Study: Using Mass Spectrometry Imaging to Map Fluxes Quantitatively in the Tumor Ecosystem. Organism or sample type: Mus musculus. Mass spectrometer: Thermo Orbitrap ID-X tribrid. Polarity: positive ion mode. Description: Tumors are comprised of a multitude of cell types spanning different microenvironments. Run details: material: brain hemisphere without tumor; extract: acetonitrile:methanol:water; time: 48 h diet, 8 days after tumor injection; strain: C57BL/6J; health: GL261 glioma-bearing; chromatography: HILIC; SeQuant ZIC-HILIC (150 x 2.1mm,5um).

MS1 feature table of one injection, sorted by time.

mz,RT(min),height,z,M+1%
113.107,13.18,4.3e3,-,-
274.905,13.21,5.6e4,-,-
168.945,13.21,4.9e4,1,8
103.956,13.21,1.0e4,-,-
234.073,13.21,5.1e3,-,-
733.793,13.21,4.4e3,-,-
541.820,13.21,3.5e3,-,-
534.829,13.21,3.4e3,-,-
326.867,13.21,3.2e3,-,-
213.070,13.21,2.5e3,-,-
220.932,13.25,3.9e4,-,-
340.876,13.25,3.3e4,-,-
242.913,13.25,2.6e4,-,-
264.895,13.25,1.6e4,-,-
286.876,13.25,7.9e3,-,-
446.836,13.25,5.5e3,-,-
304.891,13.25,5.5e3,-,-
129.955,13.25,5.2e3,-,-
581.839,13.25,5.0e3,-,-
782.775,13.25,4.5e3,-,-
592.803,13.25,4.3e3,-,-
424.855,13.25,4.3e3,-,-
208.935,13.25,3.8e3,-,-
466.842,13.25,3.6e3,-,-
720.775,13.25,3.6e3,-,-
143.068,13.25,3.3e3,-,-
645.811,13.25,3.3e3,-,-
243.920,13.25,2.7e3,-,-
446.846,13.28,7.7e4,1,6
592.829,13.28,2.5e4,-,-
614.811,13.28,1.8e4,-,-
454.846,13.28,1.8e4,-,-
676.812,13.28,1.7e4,-,-
234.912,13.28,1.7e4,-,-
380.867,13.28,8.9e3,-,-
121.086,13.28,8.2e3,-,-
234.910,13.28,8.1e3,-,-
302.896,13.28,7.0e3,-,-
760.794,13.28,6.0e3,-,-
561.828,13.28,5.5e3,-,-
435.855,13.28,5.0e3,-,-
603.820,13.28,4.7e3,-,-
550.837,13.28,4.3e3,-,-
132.102,13.28,4.3e3,-,-
314.903,13.28,4.0e3,-,-
665.820,13.28,3.6e3,-,-
618.810,13.28,3.3e3,-,-
718.802,13.28,3.1e3,-,-
128.946,13.28,2.6e3,-,-
424.865,13.31,6.1e4,1,5
402.883,13.31,3.7e4,-,-
208.939,13.31,3.3e4,-,-
318.900,13.31,2.7e4,-,-
508.847,13.31,2.6e4,-,-
486.839,13.31,2.3e4,-,-
530.829,13.31,2.2e4,-,-
486.865,13.31,2.2e4,-,-
570.847,13.31,2.0e4,-,-
552.811,13.31,2.0e4,-,-
654.830,13.31,1.6e4,-,-
92.036,13.31,1.6e4,-,-
173.477,13.31,1.6e4,-,-
632.848,13.31,9.1e3,-,-
716.830,13.31,8.2e3,-,-
636.793,13.31,7.2e3,-,-
516.846,13.31,6.9e3,-,-
822.794,13.31,6.8e3,-,-
224.907,13.31,6.5e3,-,-
348.881,13.31,5.8e3,-,-
800.812,13.31,5.8e3,-,-
103.075,13.31,5.7e3,-,-
548.865,13.31,5.5e3,-,-
707.812,13.31,5.2e3,-,-
634.820,13.31,5.1e3,-,-
464.883,13.31,4.7e3,-,-
113.107,13.31,4.5e3,-,-
125.071,13.31,4.4e3,-,-
539.847,13.31,4.2e3,-,-
268.893,13.31,4.0e3,-,-
105.954,13.31,3.9e3,-,-
477.846,13.31,3.8e3,-,-
296.918,13.31,3.6e3,-,-
884.794,13.31,3.5e3,-,-
623.829,13.31,3.2e3,-,-
121.966,13.34,5.7e4,-,-
234.077,13.34,5.3e4,-,-
326.873,13.34,4.4e4,-,-
213.073,13.34,2.9e4,1,10
128.950,13.34,1.9e4,-,-
370.863,13.34,1.7e4,-,-
698.793,13.34,1.2e4,-,-
252.928,13.34,1.1e4,-,-
103.956,13.34,1.1e4,-,-
738.812,13.34,1.0e4,-,-
84.911,13.34,9.7e3,-,-
340.874,13.34,9.6e3,-,-
358.893,13.34,8.5e3,-,-
684.811,13.34,6.9e3,-,-
257.948,13.34,5.8e3,-,-
105.045,13.34,5.8e3,-,-
130.966,13.34,5.7e3,-,-
95.060,13.34,5.3e3,-,-
123.080,13.34,5.0e3,-,-
319.895,13.34,4.8e3,-,-
519.838,13.34,4.6e3,-,-
113.071,13.34,4.4e3,-,-
749.803,13.34,4.0e3,-,-
162.009,13.34,3.9e3,-,-
432.863,13.34,3.8e3,-,-
658.775,13.34,3.6e3,-,-
170.118,13.34,3.4e3,-,-
125.107,13.34,3.3e3,-,-
186.944,13.34,3.2e3,-,-
132.965,13.34,3.1e3,-,-
282.909,13.34,3.1e3,-,-
104.008,13.34,3.1e3,-,-
127.050,13.34,3.0e3,-,-
179.035,13.34,2.7e3,-,-
128.961,13.34,2.6e3,-,-
691.802,13.34,2.6e3,-,-
202.925,13.37,2.4e4,-,-
145.134,13.37,1.1e4,-,-
72.081,13.37,1.1e4,-,-
280.914,13.37,1.1e4,-,-
104.071,13.37,1.0e4,-,-
80.049,13.37,9.6e3,-,-
114.091,13.37,9.2e3,-,-
83.060,13.37,6.9e3,-,-
242.912,13.37,6.0e3,-,-
115.087,13.37,5.1e3,-,-
86.060,13.37,5.0e3,-,-
111.092,13.37,4.7e3,-,-
188.070,13.37,4.7e3,-,-
104.037,13.37,4.7e3,-,-
99.067,13.37,3.7e3,-,-
146.165,13.37,3.5e3,-,-
410.856,13.37,3.3e3,-,-
180.964,13.37,3.3e3,-,-
132.065,13.37,3.2e3,-,-
356.856,13.41,4.8e4,-,-
144.980,13.41,2.7e4,-,-
396.849,13.41,2.5e4,-,-
462.820,13.41,1.5e4,-,-
440.838,13.41,8.8e3,-,-
524.821,13.41,6.8e3,-,-
86.909,13.41,6.2e3,-,-
87.044,13.41,5.7e3,-,-
89.060,13.41,5.3e3,-,-
292.882,13.41,4.2e3,-,-
125.071,13.41,3.7e3,-,-
546.803,13.41,2.7e3,-,-
184.920,13.44,4.8e4,-,-
212.092,13.44,2.8e4,-,-
302.855,13.44,2.7e4,-,-
84.911,13.44,1.9e4,-,-
342.847,13.44,1.2e4,-,-
224.912,13.44,7.7e3,-,-
252.890,13.44,6.9e3,-,-
334.874,13.44,5.2e3,-,-
386.837,13.44,5.0e3,-,-
282.871,13.44,3.3e3,-,-
186.918,13.44,3.1e3,-,-
266.866,13.47,7.2e4,-,-
306.858,13.47,5.0e4,-,-
280.873,13.47,3.3e4,-,-
372.830,13.47,3.0e4,-,-
258.891,13.47,2.7e4,-,-
412.823,13.47,1.1e4,-,-
184.917,13.47,8.7e3,-,-
308.856,13.47,6.8e3,-,-
358.821,13.47,6.5e3,-,-
280.868,13.47,4.2e3,-,-
200.894,13.50,4.0e4,-,-
322.832,13.50,3.9e4,-,-
78.956,13.50,3.3e4,-,-
296.847,13.50,2.7e4,-,-
388.804,13.50,1.9e4,-,-
318.829,13.50,1.7e4,-,-
78.955,13.50,9.5e3,-,-
268.864,13.50,9.5e3,-,-
324.830,13.50,7.7e3,-,-
250.047,13.50,7.5e3,-,-
200.891,13.50,6.0e3,-,-
236.905,13.50,5.6e3,-,-
202.892,13.50,5.1e3,-,-
238.907,13.50,4.1e3,-,-
110.060,13.50,2.6e3,-,-
250.051,13.54,7.9e4,1,6
282.840,13.54,7.7e4,-,-
274.865,13.54,4.8e4,-,-
121.966,13.54,4.8e4,-,-
236.909,13.54,4.7e4,-,-
94.929,13.54,4.0e4,-,-
338.806,13.54,3.4e4,-,-
284.838,13.54,1.6e4,-,-
334.803,13.54,1.5e4,-,-
404.778,13.54,1.3e4,-,-
229.047,13.54,1.2e4,-,-
340.804,13.54,9.8e3,-,-
382.796,13.54,8.5e3,-,-
